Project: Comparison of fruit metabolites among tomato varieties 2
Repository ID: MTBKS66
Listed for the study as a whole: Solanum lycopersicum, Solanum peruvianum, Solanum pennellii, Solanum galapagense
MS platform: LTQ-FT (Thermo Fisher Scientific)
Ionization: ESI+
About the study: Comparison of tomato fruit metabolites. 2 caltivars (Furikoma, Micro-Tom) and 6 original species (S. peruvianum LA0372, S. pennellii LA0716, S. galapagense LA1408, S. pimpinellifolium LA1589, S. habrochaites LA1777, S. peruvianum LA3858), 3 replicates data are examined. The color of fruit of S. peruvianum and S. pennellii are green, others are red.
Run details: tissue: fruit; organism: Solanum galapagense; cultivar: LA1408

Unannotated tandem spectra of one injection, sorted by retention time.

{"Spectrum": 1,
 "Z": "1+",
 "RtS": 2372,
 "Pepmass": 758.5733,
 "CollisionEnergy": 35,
 "productMz": [478.4534,496.3209,502.5672,520.2282,573.3850,575.8969,589.5829,617.5308,740.3995],
 "int": [7295,7676,10000,2135,707,757,960,488,3474]}

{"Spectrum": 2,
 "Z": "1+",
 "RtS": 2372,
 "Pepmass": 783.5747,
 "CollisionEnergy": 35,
 "productMz": [483.1610,502.1779,503.3946,520.1816,521.2343,599.2812],
 "int": [1545,9170,10000,3213,2676,4744]}

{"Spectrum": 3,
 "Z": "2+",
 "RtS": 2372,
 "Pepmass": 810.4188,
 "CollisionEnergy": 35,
 "productMz": [665.9334,679.8126,680.4315,722.3883,723.0858,727.6551,736.5290,737.4582,788.0264,793.6351,1065.4601,1164.4639,1165.5447,1221.5183,1222.6019],
 "int": [1202,2240,2151,935,834,525,10000,859,1587,479,1089,1796,897,559,557]}

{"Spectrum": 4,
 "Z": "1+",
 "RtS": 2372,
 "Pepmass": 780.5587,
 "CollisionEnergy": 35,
 "productMz": [349.3326,443.2124,459.3039,500.3020,502.4286,518.3669,520.4335,572.3473,595.2770,597.4088,639.3754,647.6065,663.2859,697.5900,721.4528,724.1754,734.3585,762.2867],
 "int": [889,1117,487,4851,6094,933,8706,663,457,5664,456,952,2067,1636,10000,923,867,590]}

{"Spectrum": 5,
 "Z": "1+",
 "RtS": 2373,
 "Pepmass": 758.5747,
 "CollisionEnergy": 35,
 "productMz": [281.1882,324.1996,478.3262,496.4244,502.3039,520.2453,561.4970,575.2460,686.8224,727.0782],
 "int": [927,498,5889,6260,10000,1890,503,684,3384,2986]}

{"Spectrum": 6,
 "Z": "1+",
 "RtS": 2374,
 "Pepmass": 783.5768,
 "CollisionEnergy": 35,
 "productMz": [319.1028,440.0905,448.3366,502.3060,503.4343,520.4171,521.5368,553.6944,558.8786,600.5433,671.2942],
 "int": [1775,2458,1370,8003,10000,4473,587,7783,2463,1257,1705]}

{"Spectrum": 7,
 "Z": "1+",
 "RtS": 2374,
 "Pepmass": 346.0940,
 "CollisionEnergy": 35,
 "productMz": [278.0113],
 "int": [10000]}

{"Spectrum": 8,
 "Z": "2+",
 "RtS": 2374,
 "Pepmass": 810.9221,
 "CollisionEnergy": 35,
 "productMz": [308.3468,665.8563,666.4615,679.8054,680.4805,722.5963,728.2014,736.5328,737.3843,788.0961,793.4689,1065.4310,1066.4614,1164.5006,1165.4762,1221.5266],
 "int": [408,1157,636,3169,2690,1241,493,10000,1146,2324,1240,779,544,1858,941,939]}

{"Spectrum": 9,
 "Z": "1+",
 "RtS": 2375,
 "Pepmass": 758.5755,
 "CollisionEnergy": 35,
 "productMz": [238.7377,416.7595,443.5022,477.2565,478.4954,496.3667,502.3377,520.1471,573.2661,575.4748,660.6109],
 "int": [1489,1173,1108,1454,2803,7197,10000,499,2700,6904,1471]}

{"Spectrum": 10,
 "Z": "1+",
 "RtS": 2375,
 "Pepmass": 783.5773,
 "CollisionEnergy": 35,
 "productMz": [319.2541,443.9447,471.1962,502.4436,503.5512,504.2008,505.7347,520.3563,521.5267,538.3406,581.3250,598.4716,723.7073],
 "int": [1101,2932,1664,10000,6768,2103,854,1226,7104,1443,1798,564,1617]}

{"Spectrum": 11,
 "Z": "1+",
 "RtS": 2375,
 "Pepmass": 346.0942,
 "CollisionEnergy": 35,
 "productMz": [277.9963],
 "int": [10000]}

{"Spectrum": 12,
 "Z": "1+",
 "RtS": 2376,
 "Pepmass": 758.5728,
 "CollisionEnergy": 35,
 "productMz": [348.3189,419.2418,453.5334,478.2745,496.4347,502.4005,513.8369,520.3992,573.6714,705.4133],
 "int": [411,828,819,963,10000,5083,436,1161,1682,911]}

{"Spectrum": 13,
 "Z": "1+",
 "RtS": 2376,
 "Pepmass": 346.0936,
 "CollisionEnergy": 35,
 "productMz": [277.9785],
 "int": [10000]}

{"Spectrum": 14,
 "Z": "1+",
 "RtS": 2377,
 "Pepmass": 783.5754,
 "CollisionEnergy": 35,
 "productMz": [404.0901,440.3957,502.3920,503.5030,519.1121,520.2814,521.2296,621.5186],
 "int": [770,1268,1830,8945,1592,2006,10000,2203]}

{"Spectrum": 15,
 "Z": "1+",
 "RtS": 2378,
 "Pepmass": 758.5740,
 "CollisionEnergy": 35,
 "productMz": [319.7892,348.3132,443.3680,478.4468,496.3643,502.4493,520.4408],
 "int": [3069,1764,2771,10000,4795,8018,2084]}

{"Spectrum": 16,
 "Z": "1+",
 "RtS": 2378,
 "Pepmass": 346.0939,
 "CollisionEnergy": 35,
 "productMz": [277.9970],
 "int": [10000]}

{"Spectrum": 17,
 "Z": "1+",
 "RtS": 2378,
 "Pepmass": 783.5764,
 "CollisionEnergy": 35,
 "productMz": [471.3983,502.4741,503.4057,520.3804,521.4053,559.0157,560.8140,571.2427,572.1993,599.2006,600.7217,723.6542,725.5002,765.5754],
 "int": [459,10000,6704,4973,4397,3567,617,1422,572,1548,2957,2181,482,1138]}

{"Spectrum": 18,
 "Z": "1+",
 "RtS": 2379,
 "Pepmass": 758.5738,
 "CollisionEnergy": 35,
 "productMz": [324.2155,478.4219,496.3682,502.5875,572.5283,578.1569,617.4289,740.1804],
 "int": [1880,1553,10000,9570,677,1086,2377,854]}

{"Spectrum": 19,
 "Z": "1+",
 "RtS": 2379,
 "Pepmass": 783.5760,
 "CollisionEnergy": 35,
 "productMz": [337.3385,340.2673,470.9703,502.4591,503.4955,520.2059,521.0879,621.4835,709.0585],
 "int": [2203,1260,1069,10000,9116,3784,3433,1361,3540]}

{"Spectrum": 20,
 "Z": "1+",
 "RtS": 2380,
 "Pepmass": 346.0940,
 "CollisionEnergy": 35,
 "productMz": [278.0076],
 "int": [10000]}

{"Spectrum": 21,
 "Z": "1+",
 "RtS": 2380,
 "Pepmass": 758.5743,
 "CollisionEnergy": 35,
 "productMz": [319.2069,418.9733,478.3801,479.3273,496.3889,502.5232,515.1230,573.3301,575.2658,740.9120],
 "int": [1599,688,5811,465,8765,10000,993,1783,2913,1351]}

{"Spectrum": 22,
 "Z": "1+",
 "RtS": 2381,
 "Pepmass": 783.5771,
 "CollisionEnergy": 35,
 "productMz": [428.4311,502.3344,503.4336,520.2867,521.6887,554.1284,558.9433,599.4744,600.5809,642.4496],
 "int": [739,10000,7368,4468,3296,1654,2000,1285,1066,865]}

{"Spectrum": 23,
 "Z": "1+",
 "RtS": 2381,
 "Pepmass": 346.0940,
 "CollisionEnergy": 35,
 "productMz": [277.9647],
 "int": [10000]}

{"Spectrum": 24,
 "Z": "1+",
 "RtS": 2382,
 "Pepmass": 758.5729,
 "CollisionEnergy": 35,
 "productMz": [478.3943,496.4438,502.4354,520.2964,573.4662,575.8043,578.2929,590.4383,599.7696,617.7679,634.1244,737.0393],
 "int": [5508,10000,2761,762,1653,548,939,1460,985,425,1880,744]}

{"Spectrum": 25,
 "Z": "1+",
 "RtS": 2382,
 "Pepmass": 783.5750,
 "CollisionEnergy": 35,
 "productMz": [338.0590,437.6907,471.2342,502.2692,503.3839,520.3180,521.3295,555.2266,558.8537,600.6057,613.6454,641.9651,698.4586,709.9887,751.5551,764.7723],
 "int": [1151,1126,1000,4568,4324,7036,4668,675,10000,1722,535,497,1267,3091,845,2233]}

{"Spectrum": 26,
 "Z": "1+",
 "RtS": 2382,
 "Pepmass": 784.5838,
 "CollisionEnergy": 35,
 "productMz": [455.1420,500.5080,501.9416,502.6001,503.4244,508.2656,520.4208,521.2157,522.2836,546.2446,601.2252,643.6939,672.2748],
 "int": [1344,742,901,10000,1044,1769,3999,3799,429,1008,518,4512,2421]}

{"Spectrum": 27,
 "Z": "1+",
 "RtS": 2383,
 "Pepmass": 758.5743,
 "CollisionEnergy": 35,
 "productMz": [478.4896,496.2759,496.9269,502.5086,575.3138,641.9553,693.3954],
 "int": [2385,5957,1575,10000,2139,897,677]}

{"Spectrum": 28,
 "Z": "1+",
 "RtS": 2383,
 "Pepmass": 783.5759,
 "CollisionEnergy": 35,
 "productMz": [502.4130,503.3603,520.4152,591.1703,598.3781,701.7943,737.0250,748.4271],
 "int": [6416,10000,1962,1667,501,2001,1453,1014]}

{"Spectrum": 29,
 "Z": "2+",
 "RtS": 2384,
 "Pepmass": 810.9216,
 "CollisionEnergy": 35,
 "productMz": [666.0916,680.1118,722.4239,723.1061,727.7343,736.3051,736.9438,788.0649,793.1046,793.8315,801.5948,994.3660,1065.4260,1066.5535,1164.5179,1165.5488,1221.5217,1222.5989],
 "int": [2375,8252,1451,1399,795,10000,8149,3269,836,750,595,490,1210,613,2874,1346,1226,676]}

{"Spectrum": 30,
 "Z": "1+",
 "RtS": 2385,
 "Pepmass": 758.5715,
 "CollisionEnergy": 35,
 "productMz": [279.7230,419.3259,428.9290,478.4733,496.3455,502.4955,568.4271,573.5803,575.2819,617.2200,677.2585],
 "int": [1471,1930,471,6001,10000,4917,468,608,1327,419,1035]}

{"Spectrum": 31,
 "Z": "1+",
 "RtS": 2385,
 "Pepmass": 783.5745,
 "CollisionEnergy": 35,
 "productMz": [502.6103,503.5509,520.2482,521.4139,559.0008,600.5608,642.3766],
 "int": [6782,4595,10000,1675,1220,1371,1371]}

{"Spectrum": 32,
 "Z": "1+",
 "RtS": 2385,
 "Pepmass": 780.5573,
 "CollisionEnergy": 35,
 "productMz": [484.7130,500.2825,502.3776,518.7856,520.4350,597.3127,618.4413,697.5332,698.5721,711.5672,721.2456,721.8680,762.9848],
 "int": [917,4783,6758,676,5674,2693,1458,5864,975,1223,10000,1166,746]}

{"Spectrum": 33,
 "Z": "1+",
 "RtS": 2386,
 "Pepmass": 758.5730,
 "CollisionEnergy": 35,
 "productMz": [338.7043,478.2587,496.3235,502.5398,532.5208,587.2678,670.4014],
 "int": [1631,6245,10000,3596,1299,1548,718]}

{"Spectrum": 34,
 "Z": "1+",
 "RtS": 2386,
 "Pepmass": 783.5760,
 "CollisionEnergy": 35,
 "productMz": [407.0320,502.3605,503.3280,520.5079,521.3582,558.8004,559.4457,600.6518,709.9216,759.9286,765.2660],
 "int": [1247,3474,4543,10000,8813,4968,5742,4158,3340,1196,3057]}

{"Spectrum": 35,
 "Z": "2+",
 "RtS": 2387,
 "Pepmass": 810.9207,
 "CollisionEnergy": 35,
 "productMz": [666.0847,680.0182,722.5728,727.6949,736.5411,737.4066,787.8190,788.4889,793.1077,1065.4846,1066.5481,1164.5381,1165.5269,1221.5569,1222.5220],
 "int": [1396,4690,1210,480,10000,1218,1148,825,723,763,462,1489,825,739,408]}

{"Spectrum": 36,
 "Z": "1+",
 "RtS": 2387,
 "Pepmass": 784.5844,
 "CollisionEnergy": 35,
 "productMz": [471.2439,502.4043,503.0798,504.4097,520.5230,521.5484,522.3934,553.2571,599.6457,601.5553,664.9478,704.2310,730.2120,740.4454,762.6638,766.6009,767.6086],
 "int": [2465,10000,2966,7622,6426,768,1753,7031,565,2546,4548,1221,1716,772,2206,1593,2810]}

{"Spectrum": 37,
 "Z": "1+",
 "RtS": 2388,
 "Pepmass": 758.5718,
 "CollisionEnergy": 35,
 "productMz": [313.3817,355.1720,443.1930,473.2335,478.4257,496.4540,502.3881,575.5835,722.5042],
 "int": [851,839,3228,557,2307,10000,5347,1242,775]}

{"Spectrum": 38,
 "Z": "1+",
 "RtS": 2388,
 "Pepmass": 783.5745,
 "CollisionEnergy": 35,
 "productMz": [472.3962,501.2401,502.1302,503.3328,520.4431,521.4268,558.7125,575.3556,654.7525,724.3369],
 "int": [1614,4028,2401,7954,10000,3669,4829,1177,3235,2563]}

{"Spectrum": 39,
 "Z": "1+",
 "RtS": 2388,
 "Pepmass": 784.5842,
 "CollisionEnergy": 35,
 "productMz": [309.3333,391.4132,444.2154,473.0513,500.3328,502.3066,503.2735,504.2457,509.5963,520.4288,521.6223,554.8009,603.2996,637.5142,649.7061,672.5869,727.4586,747.6643],
 "int": [3169,1700,2949,4031,2771,7754,2605,4412,2781,5557,7930,10000,2063,4990,3330,2627,1571,2278]}

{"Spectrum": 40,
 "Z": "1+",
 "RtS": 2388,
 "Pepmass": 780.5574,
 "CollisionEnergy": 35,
 "productMz": [443.1748,455.1166,500.3973,502.5646,518.2049,520.1986,575.6310,583.4064,597.7070,620.1389,646.4955,698.9429,721.3314],
 "int": [1300,1211,3701,2751,1212,3508,757,547,2255,809,641,466,10000]}

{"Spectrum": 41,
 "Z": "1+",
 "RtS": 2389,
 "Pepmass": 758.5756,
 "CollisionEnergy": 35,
 "productMz": [478.3382,496.1523,502.4401,519.9179,575.8002,589.6447,617.2330,660.6617],
 "int": [1426,5112,10000,3945,1833,449,2356,1323]}

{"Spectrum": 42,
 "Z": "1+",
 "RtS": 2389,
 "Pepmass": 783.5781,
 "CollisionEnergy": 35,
 "productMz": [266.0093,502.4232,503.3587,504.0323,520.4244,521.2688,585.5562,590.5571,600.1879,739.3073,765.3978],
 "int": [4270,10000,8696,1292,1104,7832,2954,2423,9194,1649,6128]}

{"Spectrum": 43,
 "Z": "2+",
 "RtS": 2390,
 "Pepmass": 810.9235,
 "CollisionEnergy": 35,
 "productMz": [665.7579,666.4771,679.9932,680.9530,722.6170,736.5507,737.4800,788.1045,793.2131,994.3859,1065.5046,1164.5647,1165.4901,1221.5889,1222.7372],
 "int": [927,975,5220,565,1583,10000,975,2115,1128,477,696,1860,1035,790,408]}

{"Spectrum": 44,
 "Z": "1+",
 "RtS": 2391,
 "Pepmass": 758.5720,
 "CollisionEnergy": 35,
 "productMz": [281.2402,478.4108,495.7417,496.4368,502.4255,520.1808,548.1266,615.5250,617.6670,653.0474,659.5471,666.9995],
 "int": [1278,8218,1215,8213,10000,1444,4741,2150,565,3752,3037,2108]}

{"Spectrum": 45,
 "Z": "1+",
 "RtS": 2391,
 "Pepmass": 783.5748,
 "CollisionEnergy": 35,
 "productMz": [308.0674,502.3120,503.2766,520.3932,521.4658,597.9871,599.2717,600.4311,611.7106,655.2515,701.5274,723.6555,764.6444],
 "int": [892,7749,10000,5093,5840,1399,2710,2886,2056,771,2074,526,2113]}

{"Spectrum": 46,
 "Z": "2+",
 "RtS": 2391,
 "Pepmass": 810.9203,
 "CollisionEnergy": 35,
 "productMz": [308.2003,666.0137,679.7901,680.4451,722.5667,727.6835,736.3105,737.0688,788.0793,792.7454,793.5004,994.4492,1065.4828,1066.5018,1164.5507,1165.5348,1221.6044,1222.5756],
 "int": [562,2196,5264,4087,2283,1082,10000,8301,3757,566,1538,602,1337,580,2717,1788,1090,583]}

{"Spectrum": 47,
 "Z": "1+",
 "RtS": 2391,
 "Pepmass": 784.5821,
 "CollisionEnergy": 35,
 "productMz": [407.7773,455.1439,465.5253,500.3846,502.4983,503.4998,504.4708,520.5181,522.4959,524.9129,528.1654,557.5605,574.5526,601.1574,643.5311,645.4762,710.2780,767.3703],
 "int": [2532,2242,2957,2661,3193,9468,10000,1902,7041,1404,2050,3479,2343,1517,2323,4155,1906,1376]}

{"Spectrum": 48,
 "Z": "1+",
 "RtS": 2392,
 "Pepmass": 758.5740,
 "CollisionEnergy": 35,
 "productMz": [419.3235,478.4840,496.2022,502.4120,520.3434,573.3939,617.1924],
 "int": [729,4626,3025,10000,826,1090,1096]}

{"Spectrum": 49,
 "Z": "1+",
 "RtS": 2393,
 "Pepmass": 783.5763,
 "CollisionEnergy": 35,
 "productMz": [444.2931,502.4235,503.3171,520.5097,521.5400,554.0419,572.1475,598.5140,599.6172,600.5609,622.7322,665.1297,723.1661],
 "int": [1978,6333,6245,5913,10000,3796,1609,1298,890,795,481,721,612]}

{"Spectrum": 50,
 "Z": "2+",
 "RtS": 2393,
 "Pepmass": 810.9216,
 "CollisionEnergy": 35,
 "productMz": [665.7976,666.4803,680.0648,722.3715,723.0187,736.2750,736.9890,787.8323,788.5388,793.2651,794.2028,994.4852,1065.3988,1066.4666,1164.5242,1165.5464,1221.5205,1222.6323],
 "int": [1428,1451,9912,1611,1230,10000,9644,2422,1554,1653,615,912,1788,839,3259,1975,1122,834]}

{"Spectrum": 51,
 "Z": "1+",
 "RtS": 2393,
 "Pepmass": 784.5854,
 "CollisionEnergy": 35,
 "productMz": [448.2748,478.5596,502.4183,503.4182,504.4981,516.4620,520.3705,521.2513,522.4158,548.2532,553.4340,601.4377,612.4288,620.4100,643.4161,719.0677,766.5016,768.4817],
 "int": [1460,1328,9185,6226,10000,1210,3730,3289,3760,877,7231,7700,840,2415,1033,2576,2356,1328]}

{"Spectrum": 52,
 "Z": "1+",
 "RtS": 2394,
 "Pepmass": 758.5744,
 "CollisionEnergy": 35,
 "productMz": [443.5213,478.4024,496.4387,502.4420,520.5161,616.4610],
 "int": [903,2196,3528,10000,753,462]}

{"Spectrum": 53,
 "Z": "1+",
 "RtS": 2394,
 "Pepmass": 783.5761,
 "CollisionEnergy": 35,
 "productMz": [403.9839,454.9500,502.3161,503.2492,504.2498,520.3540,521.1385,598.6771,600.4659,638.5397,726.3528],
 "int": [876,2073,10000,5957,1648,8071,2859,576,2001,1306,649]}

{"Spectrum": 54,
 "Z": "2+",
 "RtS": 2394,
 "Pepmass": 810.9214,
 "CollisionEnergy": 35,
 "productMz": [665.9028,666.6083,679.7932,680.4826,722.6286,736.5223,737.3904,788.1255,793.5394,994.4590,1065.4399,1164.5065,1165.5214,1221.5245,1222.5372],
 "int": [880,595,2993,2625,1497,10000,986,2073,860,414,756,1799,1094,718,492]}

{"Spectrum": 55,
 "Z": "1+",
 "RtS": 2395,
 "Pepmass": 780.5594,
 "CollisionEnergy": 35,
 "productMz": [431.4369,441.4946,453.1356,498.1018,500.2866,502.3452,510.6705,520.2640,574.5989,597.4887,680.6324,682.7725,697.5293,698.6950,721.4440,736.9446,763.4203,771.3683],
 "int": [721,1288,563,2089,7720,5083,1188,4729,1151,4124,734,769,1309,570,10000,1288,1384,2771]}

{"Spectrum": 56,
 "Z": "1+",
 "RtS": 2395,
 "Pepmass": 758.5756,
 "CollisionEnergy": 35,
 "productMz": [399.3813,443.4402,478.2768,496.4690,502.3352,545.9970,548.3326,575.2426,740.4906],
 "int": [1443,479,4495,10000,2634,1208,3181,2185,2223]}

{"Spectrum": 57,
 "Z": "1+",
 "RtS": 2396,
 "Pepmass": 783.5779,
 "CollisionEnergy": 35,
 "productMz": [502.4409,503.4705,504.2795,520.5006,521.2156,554.4271,558.8729,620.4647,748.3649,766.3297],
 "int": [10000,6582,806,902,700,2676,2512,1020,763,1238]}

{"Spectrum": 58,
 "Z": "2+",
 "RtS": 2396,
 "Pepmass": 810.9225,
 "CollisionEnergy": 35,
 "productMz": [666.1079,680.0577,680.9236,722.6227,727.6676,736.5613,737.3975,788.0823,793.1578,1065.4790,1164.4927,1165.5530,1221.4617],
 "int": [1525,4639,685,1298,450,10000,1221,2070,864,739,1603,899,759]}

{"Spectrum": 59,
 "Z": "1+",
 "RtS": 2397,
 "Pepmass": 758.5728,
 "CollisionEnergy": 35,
 "productMz": [443.3616,453.3344,478.5067,496.3494,502.4162,520.2366,552.3286,573.4577,575.5917,603.2394,648.7288,742.3550],
 "int": [598,2477,7954,10000,8545,2764,811,2520,2871,436,2854,3027]}

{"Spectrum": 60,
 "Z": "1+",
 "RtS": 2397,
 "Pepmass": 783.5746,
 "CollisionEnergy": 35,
 "productMz": [446.0449,502.3601,503.6589,505.6131,520.3231,521.3115,556.4072,643.1661,644.3259,654.5805,723.2277],
 "int": [1334,7070,6685,1047,4380,10000,447,771,516,2058,455]}

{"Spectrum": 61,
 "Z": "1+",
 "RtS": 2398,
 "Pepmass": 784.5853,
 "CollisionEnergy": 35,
 "productMz": [368.1480,445.3954,500.4439,502.2923,503.4876,504.4479,520.4552,521.8845,522.5403,575.2309,598.2685,600.8248,619.3177,671.1703,700.2305,765.8729,767.6245],
 "int": [638,1813,608,5024,1973,10000,4897,1831,487,424,670,862,1069,920,781,2256,749]}

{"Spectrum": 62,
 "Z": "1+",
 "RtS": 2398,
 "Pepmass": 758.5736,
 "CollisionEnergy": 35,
 "productMz": [449.2654,478.3438,496.2869,502.3953,527.3375,589.5287,602.6053,611.3266,712.2988,726.9678,740.3019,741.5396,744.3962],
 "int": [1520,2229,10000,5981,2576,559,559,1490,877,1152,2374,599,507]}

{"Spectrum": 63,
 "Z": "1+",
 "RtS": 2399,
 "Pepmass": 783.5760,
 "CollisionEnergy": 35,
 "productMz": [335.3701,421.4225,502.3476,503.5490,505.3304,519.3458,520.5481,521.4746,599.6387,600.2403,694.1210],
 "int": [1774,2012,6172,5918,1744,3176,5186,10000,1998,1929,2759]}

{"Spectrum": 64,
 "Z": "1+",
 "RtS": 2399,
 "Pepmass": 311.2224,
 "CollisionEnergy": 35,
 "productMz": [293.2076],
 "int": [10000]}

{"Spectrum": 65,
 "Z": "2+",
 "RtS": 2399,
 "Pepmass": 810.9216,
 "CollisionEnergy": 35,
 "productMz": [665.8736,666.5846,679.8360,680.4899,722.4058,723.1816,727.8586,736.3057,736.9603,788.0414,793.4202,994.4376,1065.4144,1066.4922,1164.4866,1165.5070,1221.5168,1222.4983],
 "int": [1686,972,6108,4119,1475,1389,554,10000,9585,2786,840,842,1608,755,2830,1636,1154,839]}

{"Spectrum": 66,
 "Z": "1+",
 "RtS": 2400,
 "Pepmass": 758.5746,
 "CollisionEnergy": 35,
 "productMz": [478.4702,496.3954,502.3511,572.8907,573.4986,575.4718,629.2912,740.6588],
 "int": [2998,10000,3625,996,2688,7930,1749,643]}

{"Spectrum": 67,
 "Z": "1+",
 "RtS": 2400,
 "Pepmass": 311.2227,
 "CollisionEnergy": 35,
 "productMz": [293.2369],
 "int": [10000]}

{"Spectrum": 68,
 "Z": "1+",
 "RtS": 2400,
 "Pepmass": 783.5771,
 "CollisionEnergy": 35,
 "productMz": [360.9628,407.3538,455.3097,502.3541,503.2430,520.2211,521.2894,598.5247,600.9774],
 "int": [1416,3669,607,7432,9629,10000,6055,822,964]}

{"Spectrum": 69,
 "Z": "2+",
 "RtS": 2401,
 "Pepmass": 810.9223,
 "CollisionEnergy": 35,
 "productMz": [666.0480,679.7988,680.4774,722.2981,722.9407,736.5246,737.4097,787.8984,788.6365,792.8773,793.6362,1065.4070,1164.5310,1165.5342,1221.5807],
 "int": [1398,2615,2712,605,675,10000,1222,1246,1133,432,654,712,1777,887,828]}

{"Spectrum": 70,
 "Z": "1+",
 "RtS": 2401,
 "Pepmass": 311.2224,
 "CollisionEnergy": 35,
 "productMz": [293.2369],
 "int": [10000]}

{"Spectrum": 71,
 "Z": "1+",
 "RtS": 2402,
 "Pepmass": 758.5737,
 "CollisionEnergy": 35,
 "productMz": [384.1046,478.3932,496.4824,502.3119,573.3730,575.3098,589.4958,600.6495,617.6617,641.6673,660.5615,733.2335],
 "int": [621,9282,9805,10000,597,1060,561,2979,1196,920,457,1431]}

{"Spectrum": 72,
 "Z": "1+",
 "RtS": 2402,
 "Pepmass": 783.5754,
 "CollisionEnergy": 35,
 "productMz": [501.5806,502.3741,503.5388,520.2912,521.4359,599.4842,600.4235,631.5507,700.4841,765.4161],
 "int": [487,4365,10000,6050,7954,712,1481,1655,923,579]}

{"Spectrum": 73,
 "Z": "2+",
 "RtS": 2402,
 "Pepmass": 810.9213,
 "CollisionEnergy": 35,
 "productMz": [666.0467,679.7874,680.4715,722.3605,723.1109,727.7176,736.3051,736.9655,788.1327,793.1494,801.6346,994.3799,1065.4578,1066.6173,1164.5103,1165.5449,1221.5310,1222.5658],
 "int": [2460,4951,4612,1456,1593,675,10000,8608,2991,1829,579,844,1411,565,3013,1584,1232,734]}

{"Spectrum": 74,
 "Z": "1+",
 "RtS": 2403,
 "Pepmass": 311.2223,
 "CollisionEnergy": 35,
 "productMz": [293.2395],
 "int": [10000]}
